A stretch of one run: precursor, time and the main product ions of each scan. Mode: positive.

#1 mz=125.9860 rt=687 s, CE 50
79.003: 40.7; 84.960: 100.0; 108.044: 99.9

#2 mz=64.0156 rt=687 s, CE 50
41.794: 100.0; 58.117: 93.7

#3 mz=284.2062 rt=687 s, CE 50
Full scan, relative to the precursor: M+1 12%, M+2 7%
61.777: 96.6; 68.277: 93.0; 77.087: 99.8; 95.015: 100.0; 150.955: 97.0

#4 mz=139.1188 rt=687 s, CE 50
48.965: 37.0; 92.110: 100.0; 98.096: 80.4; 111.092: 85.8

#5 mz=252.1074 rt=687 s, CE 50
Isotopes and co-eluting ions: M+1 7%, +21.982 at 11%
69.313: 58.3; 82.364: 58.7; 84.044: 70.3; 252.110: 100.0

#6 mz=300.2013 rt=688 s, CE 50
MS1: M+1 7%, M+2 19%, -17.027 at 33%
74.572: 100.0; 94.270: 79.1; 109.907: 76.7; 159.525: 81.2

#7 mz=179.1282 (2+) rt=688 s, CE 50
76.022: 100.0; 103.577: 89.3; 166.835: 96.9; 192.581: 87.6

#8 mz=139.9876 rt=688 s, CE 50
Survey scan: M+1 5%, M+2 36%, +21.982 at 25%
40.730: 33.8; 57.935: 43.3; 62.490: 38.6; 81.365: 35.1; 94.474: 34.0; 97.432: 36.1
105.323: 31.6; 110.334: 35.5; 111.182: 33.0; 116.972: 100.0

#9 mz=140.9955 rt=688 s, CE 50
62.910: 81.2; 95.898: 89.5; 116.972: 100.0

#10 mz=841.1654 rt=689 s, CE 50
93.045: 39.4; 95.046: 33.2; 110.071: 100.0; 129.103: 47.6; 146.075: 30.7; 391.114: 34.2
466.194: 35.3; 549.148: 37.5

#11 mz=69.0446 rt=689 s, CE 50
46.311: 15.2; 58.226: 15.5; 59.801: 14.3; 69.045: 100.0

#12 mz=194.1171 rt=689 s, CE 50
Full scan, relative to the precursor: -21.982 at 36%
58.065: 35.3; 107.050: 38.8; 135.044: 100.0; 194.118: 67.4

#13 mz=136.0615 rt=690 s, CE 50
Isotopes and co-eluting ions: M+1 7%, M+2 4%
59.909: 7.7; 136.062: 100.0

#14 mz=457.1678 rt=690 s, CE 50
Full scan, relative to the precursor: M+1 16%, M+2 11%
58.065: 77.4; 87.007: 57.1; 127.033: 81.1; 310.115: 100.0; 383.874: 56.0; 446.855: 57.3
450.700: 61.5

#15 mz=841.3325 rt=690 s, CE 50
414.104: 100.0

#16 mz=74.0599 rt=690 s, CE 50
46.065: 100.0; 74.060: 6.4

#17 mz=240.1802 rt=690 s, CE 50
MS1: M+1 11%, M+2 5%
50.163: 88.1; 79.939: 88.6; 99.640: 83.3; 106.815: 81.4; 137.641: 100.0

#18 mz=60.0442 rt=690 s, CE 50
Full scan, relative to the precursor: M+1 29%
42.034: 2.1; 43.018: 34.3; 60.044: 100.0

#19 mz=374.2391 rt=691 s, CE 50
53.116: 71.1; 54.871: 92.5; 59.396: 74.5; 68.570: 83.1; 79.411: 100.0; 86.845: 83.8
192.539: 76.7

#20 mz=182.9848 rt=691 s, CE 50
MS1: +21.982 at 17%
59.824: 97.2; 85.853: 92.3; 92.112: 100.0; 92.896: 82.3; 164.984: 94.3

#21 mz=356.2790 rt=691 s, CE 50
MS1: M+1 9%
66.428: 79.7; 73.199: 100.0; 75.596: 80.6; 79.465: 81.0; 119.461: 89.6; 195.445: 79.7
246.547: 90.4; 300.120: 83.5

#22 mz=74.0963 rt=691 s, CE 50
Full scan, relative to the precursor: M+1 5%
46.065: 10.7; 74.096: 100.0

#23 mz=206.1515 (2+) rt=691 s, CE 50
58.065: 34.7; 60.081: 8.8; 70.065: 18.8; 84.081: 36.6; 128.107: 4.3; 138.091: 4.4
183.149: 3.4; 184.156: 6.0; 206.152: 100.0; 241.154: 13.0

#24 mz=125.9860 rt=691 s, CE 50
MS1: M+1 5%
49.830: 49.3; 70.301: 47.8; 84.959: 90.3; 108.045: 100.0; 122.692: 53.0; 123.795: 43.5

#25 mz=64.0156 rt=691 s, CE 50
44.026: 100.0

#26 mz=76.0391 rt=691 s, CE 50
45.127: 62.8; 53.026: 71.5; 76.039: 100.0

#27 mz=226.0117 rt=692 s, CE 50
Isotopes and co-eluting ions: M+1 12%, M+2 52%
57.138: 99.9; 69.490: 94.8; 85.682: 100.0; 101.054: 93.1

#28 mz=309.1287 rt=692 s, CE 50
51.859: 46.2; 55.065: 43.1; 59.049: 100.0; 61.888: 44.9; 70.203: 44.4; 78.321: 44.0
87.218: 39.6; 93.657: 44.8

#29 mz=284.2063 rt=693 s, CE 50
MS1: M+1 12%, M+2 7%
61.819: 100.0; 76.068: 78.7; 88.141: 92.1; 94.748: 92.2; 170.358: 79.7; 177.378: 82.6
195.388: 96.8

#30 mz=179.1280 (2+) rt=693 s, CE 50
58.109: 27.0; 70.065: 30.5; 84.081: 100.0; 113.368: 31.7; 115.908: 24.2; 152.071: 44.4
163.311: 23.8; 179.129: 29.4; 228.171: 33.2; 308.085: 27.3

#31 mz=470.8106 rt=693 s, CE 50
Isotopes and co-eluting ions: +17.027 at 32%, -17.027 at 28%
79.417: 87.5; 81.083: 97.3; 106.548: 94.9; 123.954: 98.9; 295.435: 100.0

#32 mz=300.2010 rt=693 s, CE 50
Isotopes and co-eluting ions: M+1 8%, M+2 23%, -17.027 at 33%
57.220: 97.9; 73.537: 100.0; 95.075: 95.1; 164.667: 87.6

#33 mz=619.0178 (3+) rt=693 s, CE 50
219.203: 92.8; 247.351: 91.9; 413.333: 97.5; 623.180: 98.5; 715.709: 100.0

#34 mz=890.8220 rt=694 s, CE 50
518.928: 80.9; 667.461: 100.0

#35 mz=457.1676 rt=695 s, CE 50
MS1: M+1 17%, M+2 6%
127.033: 100.0; 283.716: 61.3; 310.117: 61.8

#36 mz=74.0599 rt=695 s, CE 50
46.065: 100.0; 74.060: 9.2

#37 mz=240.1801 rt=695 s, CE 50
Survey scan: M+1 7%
54.247: 100.0; 76.005: 83.9; 165.841: 90.2; 194.337: 89.6

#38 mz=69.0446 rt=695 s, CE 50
50.779: 12.3; 58.802: 11.1; 69.045: 100.0

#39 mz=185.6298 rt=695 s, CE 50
58.065: 82.2; 84.081: 100.0; 100.967: 83.7; 143.864: 40.1

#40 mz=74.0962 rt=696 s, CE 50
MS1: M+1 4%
46.065: 10.2; 74.096: 100.0

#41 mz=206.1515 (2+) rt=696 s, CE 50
58.065: 34.9; 60.081: 9.8; 70.065: 23.3; 84.081: 40.1; 138.091: 4.0; 143.154: 2.6
183.150: 3.7; 184.157: 5.2; 206.152: 100.0; 241.154: 13.5

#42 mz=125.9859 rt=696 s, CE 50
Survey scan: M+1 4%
40.038: 39.6; 70.939: 41.6; 108.044: 100.0

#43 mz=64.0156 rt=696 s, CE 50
42.551: 87.6; 43.050: 100.0

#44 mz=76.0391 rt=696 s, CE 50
40.004: 84.3; 46.834: 89.2; 51.838: 100.0; 65.130: 84.4

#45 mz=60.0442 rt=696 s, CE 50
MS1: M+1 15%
42.034: 1.9; 43.018: 38.9; 60.044: 100.0

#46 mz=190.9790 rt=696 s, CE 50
53.995: 68.3; 58.918: 89.4; 66.179: 85.9; 70.730: 74.7; 79.580: 85.0; 92.327: 75.5
105.963: 100.0

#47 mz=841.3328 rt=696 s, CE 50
94.521: 43.1; 110.071: 100.0; 184.437: 53.5; 208.657: 48.0; 349.623: 55.1; 367.428: 59.7

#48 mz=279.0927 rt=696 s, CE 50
52.351: 54.3; 56.473: 48.6; 60.542: 67.0; 73.343: 56.4; 89.891: 64.8; 107.312: 58.6
171.756: 52.2; 279.097: 100.0

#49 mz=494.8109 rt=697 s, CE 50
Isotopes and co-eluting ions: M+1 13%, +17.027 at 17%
112.239: 85.9; 117.714: 83.3; 349.796: 87.5; 468.657: 100.0

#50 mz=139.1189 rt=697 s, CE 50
58.900: 5.1; 70.065: 8.6; 92.110: 17.7; 98.096: 12.4; 111.092: 7.0; 121.040: 6.7
139.123: 100.0

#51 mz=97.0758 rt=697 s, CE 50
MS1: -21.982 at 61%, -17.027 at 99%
56.075: 10.9; 97.076: 100.0

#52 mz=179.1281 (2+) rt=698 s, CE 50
58.065: 13.9; 67.054: 26.8; 70.065: 36.5; 84.081: 100.0; 92.078: 23.5; 147.613: 17.2
152.071: 31.4; 179.128: 35.2; 228.171: 40.4; 229.155: 28.0

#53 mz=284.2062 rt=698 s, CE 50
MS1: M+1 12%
50.401: 100.0; 65.601: 93.3; 235.865: 90.8

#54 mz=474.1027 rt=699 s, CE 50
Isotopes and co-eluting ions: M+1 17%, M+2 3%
86.096: 30.2; 132.054: 18.1; 184.073: 100.0; 342.744: 14.0

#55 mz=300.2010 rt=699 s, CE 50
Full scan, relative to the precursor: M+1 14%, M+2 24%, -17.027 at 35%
82.698: 100.0; 83.798: 81.3; 134.549: 91.7; 277.292: 80.0

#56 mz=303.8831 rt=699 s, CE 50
58.065: 37.8; 91.054: 100.0; 209.980: 5.4; 212.237: 31.0

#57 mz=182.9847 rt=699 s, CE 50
46.575: 85.0; 62.272: 84.2; 122.381: 89.2; 173.773: 100.0

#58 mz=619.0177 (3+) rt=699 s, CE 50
505.269: 81.2; 638.405: 85.7; 728.624: 86.7; 883.071: 86.4; 1820.360: 100.0

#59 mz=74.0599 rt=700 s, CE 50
46.065: 100.0; 74.060: 9.6

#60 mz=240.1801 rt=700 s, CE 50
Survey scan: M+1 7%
58.013: 97.2; 62.892: 100.0; 75.656: 98.0; 96.187: 89.0; 99.281: 96.5

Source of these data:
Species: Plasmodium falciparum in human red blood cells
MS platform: Thermo Orbitrap Exploris 240
Health: infected
Treatment: vehicle (DMSO)
Strain: PfD7-GFP
Time: 8 h
Material: red blood cells
Sample: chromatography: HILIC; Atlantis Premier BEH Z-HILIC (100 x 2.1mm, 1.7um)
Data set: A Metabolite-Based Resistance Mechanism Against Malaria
